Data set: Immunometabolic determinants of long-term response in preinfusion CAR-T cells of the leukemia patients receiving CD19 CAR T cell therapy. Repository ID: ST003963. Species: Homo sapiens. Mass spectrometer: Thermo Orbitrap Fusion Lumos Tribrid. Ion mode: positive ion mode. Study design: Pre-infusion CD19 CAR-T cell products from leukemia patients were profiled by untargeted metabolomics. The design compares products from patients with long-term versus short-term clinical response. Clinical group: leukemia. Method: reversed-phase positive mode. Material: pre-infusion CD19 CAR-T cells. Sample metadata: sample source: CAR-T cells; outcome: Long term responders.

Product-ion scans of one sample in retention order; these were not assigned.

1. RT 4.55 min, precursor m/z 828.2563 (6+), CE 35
1755.1188 = 27
1749.3738 = 28
1118.5626 = 32
993.5135 = 31
936.4741 = 35
869.4533 = 40
830.9031 = 30
828.2579 = 1000
825.5875 = 81
822.2529 = 30
822.1768 = 45
807.4094 = 29
798.6642 = 39
793.6559 = 37
774.1505 = 44
773.8945 = 38
769.3943 = 38
741.1230 = 27
711.9688 = 27
492.7155 = 26
415.1654 = 25
378.5775 = 26
281.8063 = 26
244.1295 = 39
226.1186 = 64
213.0869 = 37
202.4896 = 27
178.2841 = 236

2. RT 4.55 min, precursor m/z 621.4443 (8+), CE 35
1863.2803 = 131
1730.3911 = 145
745.1404 = 151
695.2173 = 684
695.0747 = 355
694.9304 = 1000
694.7877 = 319
694.6429 = 353
691.0712 = 135
690.9299 = 136
690.7887 = 173
661.7484 = 140
661.5530 = 143
661.3470 = 262
655.9506 = 167
655.7493 = 162
638.9305 = 175
636.3273 = 145
635.7231 = 137
621.4471 = 177
619.4433 = 392
619.3196 = 448
619.1948 = 144
619.0716 = 348
618.9431 = 309
611.9354 = 147
586.2577 = 139
178.2865 = 173

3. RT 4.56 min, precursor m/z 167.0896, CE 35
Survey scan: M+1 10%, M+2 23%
121.0841 = 1000
104.0575 = 177
84.9596 = 199

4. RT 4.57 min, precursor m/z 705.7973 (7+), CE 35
1105.5498 = 63
888.9664 = 114
888.4638 = 265
887.9641 = 285
887.3668 = 127
886.3625 = 288
811.0413 = 117
788.8274 = 143
788.6262 = 270
788.4253 = 144
788.2256 = 344
788.0267 = 104
784.8230 = 76
784.6262 = 62
784.4213 = 64
774.4209 = 81
774.2195 = 179
774.0187 = 158
773.3158 = 76
757.3182 = 63
724.8665 = 63
705.7980 = 1000
703.7931 = 79
703.5161 = 66
592.3121 = 87
569.2567 = 170
530.1917 = 73
226.1185 = 98

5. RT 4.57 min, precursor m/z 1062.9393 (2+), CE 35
1713.2925 = 29
1634.2122 = 28
1062.9410 = 1000
1053.9382 = 41
1019.6851 = 26
939.8815 = 31
719.9551 = 37
472.2408 = 53
454.2289 = 34
409.1736 = 24
350.6489 = 27
333.8575 = 26
265.7434 = 23
240.1348 = 37
235.1188 = 81
180.1136 = 22
178.2891 = 281
178.2792 = 201
175.9703 = 20

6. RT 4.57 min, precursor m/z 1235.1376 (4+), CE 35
1917.9208 = 17
1860.3741 = 23
1776.9231 = 17
1775.9305 = 37
1774.9143 = 21
1695.3928 = 16
1596.8525 = 14
1528.1320 = 34
1527.7947 = 78
1527.4614 = 106
1527.1316 = 24
1521.7974 = 28
1503.1896 = 16
1413.4360 = 25
1394.0947 = 18
1235.1445 = 1000
1230.6333 = 28
1215.3699 = 18
1208.8864 = 23
848.8531 = 16
577.6884 = 16
339.1657 = 15
334.7843 = 14
319.2834 = 13
244.1299 = 49
226.1195 = 53
213.0877 = 40
178.2829 = 27

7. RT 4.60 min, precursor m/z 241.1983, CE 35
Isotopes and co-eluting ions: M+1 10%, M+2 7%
241.1986 = 399
213.1669 = 64
115.0573 = 68
93.0365 = 1000
75.0260 = 599

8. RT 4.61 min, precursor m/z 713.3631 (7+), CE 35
831.9078 = 79
831.4056 = 182
830.9064 = 168
815.4189 = 78
815.0823 = 115
814.9158 = 307
814.7495 = 252
814.5826 = 337
814.4152 = 278
814.2480 = 96
780.1469 = 107
713.3638 = 1000
711.3641 = 80
711.2219 = 92
711.0763 = 152
710.9344 = 283
710.7913 = 223
710.6475 = 99
698.6417 = 67
698.2114 = 70
666.5482 = 96
666.3477 = 107
666.1473 = 121
660.9495 = 126
660.7476 = 88
660.5466 = 84
240.1343 = 83
226.1185 = 107

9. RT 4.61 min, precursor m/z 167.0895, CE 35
121.0841 = 1000
104.0575 = 213
84.9596 = 273
79.0541 = 45

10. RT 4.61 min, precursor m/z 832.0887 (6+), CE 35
1043.5748 = 16
977.3045 = 16
958.4846 = 19
935.9697 = 16
924.2747 = 18
915.7988 = 18
915.4801 = 24
900.2629 = 22
849.6927 = 17
832.0898 = 1000
829.5825 = 16
829.2558 = 31
827.0839 = 20
825.9258 = 19
825.4199 = 15
824.5851 = 18
822.0848 = 15
780.1486 = 15
779.8989 = 32
779.6391 = 19
751.3940 = 15
355.1621 = 14
313.1863 = 20
244.1285 = 14
240.1336 = 22
226.1187 = 42
213.0861 = 20
178.2865 = 17

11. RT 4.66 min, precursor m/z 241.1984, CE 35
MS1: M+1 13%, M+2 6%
241.1986 = 407
213.1675 = 76
115.0573 = 89
93.0365 = 1000
75.0260 = 802

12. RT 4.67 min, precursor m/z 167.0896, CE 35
151.0244 = 40
121.0842 = 1000
104.0576 = 221
102.9702 = 69
84.9597 = 361
79.0542 = 46

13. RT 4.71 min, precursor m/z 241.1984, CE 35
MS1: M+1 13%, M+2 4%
241.1988 = 398
213.1671 = 60
115.0574 = 78
93.0366 = 1000
81.0698 = 42
75.0260 = 680

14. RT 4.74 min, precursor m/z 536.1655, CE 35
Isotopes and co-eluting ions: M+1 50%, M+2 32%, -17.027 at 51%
519.1403 = 105
503.1084 = 277
415.0370 = 179
359.0293 = 104
344.9767 = 236
299.0620 = 1000
297.0829 = 50
283.0310 = 78
281.0513 = 335
239.0951 = 65
223.0636 = 56
167.0553 = 148
149.0447 = 312
91.0572 = 61
73.0466 = 106

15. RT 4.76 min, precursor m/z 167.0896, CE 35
121.0840 = 1000
104.0574 = 187
102.9701 = 75
84.9595 = 448
56.9646 = 56

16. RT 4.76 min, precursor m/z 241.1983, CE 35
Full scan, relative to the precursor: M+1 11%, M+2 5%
241.1987 = 373
213.1670 = 75
115.0574 = 99
93.0366 = 1000
81.0698 = 41
75.0260 = 641

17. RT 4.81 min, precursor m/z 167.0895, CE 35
121.0842 = 1000
104.0576 = 202
102.9703 = 88
84.9596 = 570
79.0541 = 41
56.9647 = 65

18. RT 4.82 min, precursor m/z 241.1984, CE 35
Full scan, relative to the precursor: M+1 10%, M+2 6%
241.1986 = 489
213.1674 = 76
115.0572 = 81
93.0365 = 1000
75.0260 = 625

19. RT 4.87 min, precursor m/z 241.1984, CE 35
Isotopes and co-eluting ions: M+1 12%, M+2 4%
241.1986 = 409
213.1672 = 71
115.0572 = 95
93.0365 = 1000
75.0260 = 709

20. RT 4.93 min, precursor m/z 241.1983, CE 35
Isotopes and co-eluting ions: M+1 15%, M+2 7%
241.1985 = 433
213.1673 = 88
115.0572 = 95
93.0365 = 1000
81.0697 = 47
75.0259 = 967

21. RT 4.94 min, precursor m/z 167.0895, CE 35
121.0841 = 1000
104.0576 = 199
102.9702 = 109
84.9596 = 703
79.0541 = 45
56.9647 = 83

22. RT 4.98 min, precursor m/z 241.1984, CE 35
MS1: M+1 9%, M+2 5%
241.1986 = 420
213.1669 = 81
115.0572 = 101
93.0365 = 1000
75.0260 = 808

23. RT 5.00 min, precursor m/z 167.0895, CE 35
121.0840 = 1000
104.0574 = 182
102.9702 = 115
84.9595 = 711
79.0541 = 46
56.9647 = 80

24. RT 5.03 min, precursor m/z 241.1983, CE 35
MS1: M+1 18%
241.1988 = 470
213.1673 = 47
115.0573 = 81
93.0366 = 1000
75.0260 = 726

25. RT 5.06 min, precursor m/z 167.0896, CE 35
121.0841 = 1000
104.0575 = 189
102.9702 = 127
84.9596 = 828
56.9647 = 99

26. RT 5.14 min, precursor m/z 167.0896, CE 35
121.0841 = 1000
104.0575 = 196
102.9702 = 161
84.9596 = 902
79.0541 = 49
56.9647 = 121

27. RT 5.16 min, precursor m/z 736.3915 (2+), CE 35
1239.6710 = 184
1199.6497 = 544
1198.6461 = 926
1038.6161 = 133
1037.6143 = 237
966.5402 = 242
949.5329 = 132
948.5282 = 193
909.5528 = 206
880.5099 = 137
879.5060 = 297
736.3935 = 1000
670.3752 = 181
669.8755 = 180
661.3702 = 316
660.8690 = 436
620.8414 = 172
620.3404 = 194
611.8364 = 171
611.3345 = 165
600.3284 = 568
599.8268 = 874
483.7736 = 192
474.7684 = 204
440.2567 = 158
393.2253 = 212
256.1298 = 499
233.1137 = 163

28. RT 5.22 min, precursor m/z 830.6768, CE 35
830.6772 = 1000
829.0952 = 104
827.4258 = 34
827.2594 = 27
826.7635 = 38
826.6757 = 26
825.8394 = 26
824.6765 = 35
824.5895 = 30
824.5054 = 28
824.4207 = 43
819.9266 = 34
819.7560 = 35
818.5948 = 29
818.4226 = 37
818.3384 = 26
178.2822 = 57

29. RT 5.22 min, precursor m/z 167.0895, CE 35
121.0842 = 896
104.0576 = 192
102.9703 = 167
84.9597 = 1000
79.0542 = 47
56.9648 = 122

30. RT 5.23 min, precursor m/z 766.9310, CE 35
766.9324 = 1000
765.3972 = 195
765.3181 = 175
765.2400 = 129
763.6304 = 64
763.4760 = 71
756.8545 = 158
756.7006 = 94
755.6211 = 82
755.4672 = 101
178.2801 = 78

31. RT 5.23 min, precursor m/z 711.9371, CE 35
711.9391 = 1000
709.8669 = 68
709.7959 = 61
709.5809 = 87
709.0092 = 102
703.0789 = 61
703.0067 = 70
702.7958 = 67
702.7237 = 72
701.5070 = 122

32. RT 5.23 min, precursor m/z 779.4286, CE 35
779.4360 = 1000
777.8876 = 59
777.7988 = 37
775.4298 = 39
726.9526 = 41
726.8443 = 68
726.7332 = 96
726.6213 = 106
726.5109 = 93
726.4012 = 36
725.9319 = 45
260.1071 = 47

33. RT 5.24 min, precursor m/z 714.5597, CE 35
714.5664 = 1000
654.3585 = 72
654.2591 = 107
654.1584 = 143
654.0584 = 108
653.9583 = 109
653.8580 = 66
260.1067 = 73

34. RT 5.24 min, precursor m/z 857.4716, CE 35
857.4739 = 1000
855.9706 = 34
855.8738 = 40
855.7745 = 59
855.6746 = 47
853.0727 = 22
817.6987 = 41
817.5733 = 55
817.4478 = 75
817.3232 = 69
817.1973 = 49
817.0727 = 26
789.9785 = 34
726.4326 = 23
725.9300 = 22
260.1069 = 28

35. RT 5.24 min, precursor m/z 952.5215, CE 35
952.5270 = 1000
950.9702 = 35
950.8589 = 54
950.7477 = 41
950.6378 = 49
950.5301 = 41
950.4156 = 25
947.8571 = 34
947.7433 = 33
947.6310 = 35
947.5211 = 33
947.4075 = 21
946.0779 = 17
934.2255 = 21
934.0824 = 26
933.9406 = 28
933.7957 = 27
933.6573 = 16
913.9032 = 24
913.7025 = 23
913.5022 = 20
790.4810 = 16
789.9795 = 22
373.1918 = 17
260.1070 = 38

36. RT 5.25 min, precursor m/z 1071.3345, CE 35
1071.3405 = 1000
1069.7186 = 21
1069.5876 = 28
1069.4652 = 42
1069.3361 = 34
1069.2122 = 25
1069.0928 = 16
1066.2180 = 20
1066.0853 = 15
1065.8322 = 18
1064.5940 = 16
1064.4628 = 16
1064.3420 = 26
1064.0867 = 17
910.1782 = 19
909.8441 = 19
909.5085 = 15
260.1072 = 34
178.2828 = 29

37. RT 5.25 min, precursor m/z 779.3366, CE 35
779.3431 = 1000
777.7937 = 75
726.9521 = 59
726.8431 = 105
726.7324 = 111
726.6207 = 145
726.5085 = 140
725.9316 = 67
682.6349 = 61
678.3862 = 50
260.1069 = 75
178.2888 = 63

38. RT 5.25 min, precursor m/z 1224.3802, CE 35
1224.3857 = 1000
1222.2465 = 27
1222.1007 = 45
1221.9569 = 49
1221.8082 = 40
1217.8137 = 28
1216.0938 = 25
1017.5751 = 30
1017.0757 = 32
373.1916 = 29
260.1070 = 56

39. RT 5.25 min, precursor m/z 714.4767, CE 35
714.4823 = 1000
682.6359 = 161
654.3600 = 227
654.2599 = 275
654.1596 = 220
654.0592 = 262
653.9592 = 151
653.8588 = 149
260.1070 = 143
178.2818 = 114

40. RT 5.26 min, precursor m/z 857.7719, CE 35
857.7719 = 1000
856.0744 = 72
855.9746 = 60
855.8746 = 98
855.7710 = 84
855.6733 = 116
855.5724 = 130
849.9666 = 47
817.6989 = 67
817.5724 = 72
817.4470 = 84
817.3231 = 167
817.1967 = 161
790.4791 = 62
789.9786 = 57
725.9308 = 52
682.6356 = 75
260.1068 = 75
178.2805 = 50

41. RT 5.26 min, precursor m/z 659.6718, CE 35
659.6731 = 1000
654.3602 = 391
654.2598 = 813
654.1598 = 609
654.0598 = 815
653.9595 = 569
653.8575 = 186
603.0179 = 135
602.6827 = 239
602.3469 = 239
546.3099 = 152
509.2912 = 147
509.0404 = 140
260.1071 = 176
178.2834 = 495

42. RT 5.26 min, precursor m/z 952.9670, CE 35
952.9686 = 1000
951.0836 = 50
950.9694 = 79
950.8559 = 90
950.7473 = 81
950.6382 = 110
950.5251 = 88
950.4103 = 50
947.9641 = 48
947.6358 = 37
947.5198 = 52
946.5206 = 43
946.2963 = 43
946.1862 = 51
946.0776 = 58
945.9600 = 49
934.0846 = 50
933.9385 = 41
933.7966 = 63
913.9002 = 41
913.7018 = 47
854.0093 = 39
790.4816 = 38
725.9305 = 47
260.1072 = 77

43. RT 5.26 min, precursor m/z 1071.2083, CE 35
1071.2136 = 1000
1069.5906 = 45
1069.4626 = 28
1069.3356 = 77
1069.2131 = 89
1069.0883 = 71
1066.0817 = 41
1065.9625 = 37
1065.8334 = 25
1064.5894 = 27
1064.3391 = 37
1064.0885 = 46
910.1786 = 32
909.8458 = 41
909.5095 = 38
373.1913 = 30
260.1070 = 68

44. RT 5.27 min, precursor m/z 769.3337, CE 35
769.3353 = 1000
767.7875 = 71
767.6989 = 124
767.6098 = 103
767.5200 = 59
765.4209 = 47
764.2363 = 47
763.7886 = 64
714.3960 = 56
714.1718 = 64
714.0611 = 69
713.9498 = 93
713.8385 = 61
178.2906 = 63
178.2796 = 89

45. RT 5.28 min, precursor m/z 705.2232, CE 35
705.2250 = 1000
703.3823 = 61
700.3878 = 65
699.8879 = 65
699.2150 = 56
654.1245 = 79
642.9565 = 54
642.8545 = 50
642.6601 = 49
642.4536 = 103
523.6994 = 54
260.1069 = 74

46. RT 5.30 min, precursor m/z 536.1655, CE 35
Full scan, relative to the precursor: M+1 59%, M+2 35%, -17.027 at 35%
536.1672 = 54
519.1398 = 87
503.1085 = 259
415.0378 = 216
359.0291 = 96
344.9771 = 186
299.0622 = 1000
283.0311 = 66
281.0514 = 335
239.0954 = 71
225.0429 = 43
221.0841 = 56
167.0553 = 175
149.0449 = 249
91.0571 = 90
73.0466 = 82

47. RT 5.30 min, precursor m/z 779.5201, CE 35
779.5233 = 1000
777.7015 = 41
777.6132 = 35
775.7945 = 44
775.7021 = 49
774.1557 = 40
726.8437 = 102
726.7334 = 94
726.6206 = 85
726.5103 = 127
726.4024 = 36
725.9318 = 46
682.8864 = 39
260.1071 = 49

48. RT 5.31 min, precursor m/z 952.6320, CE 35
952.6366 = 1000
950.9719 = 29
950.8521 = 32
950.6227 = 18
950.5264 = 32
950.4121 = 28
950.2988 = 25
949.5202 = 16
949.4100 = 26
948.0862 = 20
947.9742 = 24
947.7466 = 18
947.5228 = 16
946.2970 = 29
934.2251 = 30
934.0796 = 19
933.9394 = 25
914.1019 = 18
913.8947 = 16
913.7019 = 22
854.5086 = 17
725.9243 = 17
260.1068 = 31
178.2910 = 18
178.2815 = 59

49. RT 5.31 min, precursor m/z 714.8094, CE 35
714.8119 = 1000
713.2288 = 211
713.1472 = 81
712.9792 = 89
710.0616 = 84
709.9745 = 94
682.8862 = 83
654.2604 = 147
654.1602 = 146
654.0610 = 101
653.9628 = 97
260.1070 = 131
178.2878 = 184

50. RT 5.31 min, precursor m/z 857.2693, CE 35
857.2733 = 1000
855.6708 = 101
855.5640 = 53
854.7650 = 49
851.6700 = 87
851.4649 = 43
848.6678 = 46
817.8265 = 42
817.5743 = 81
817.3229 = 153
817.1960 = 94
817.0709 = 76
790.4808 = 43
789.9792 = 47
725.9293 = 43
661.4075 = 40
260.1071 = 57
178.2853 = 51

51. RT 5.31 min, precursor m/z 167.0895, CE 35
121.0841 = 1000
104.0575 = 221
102.9702 = 134
84.9596 = 915
79.0541 = 42
56.9647 = 102
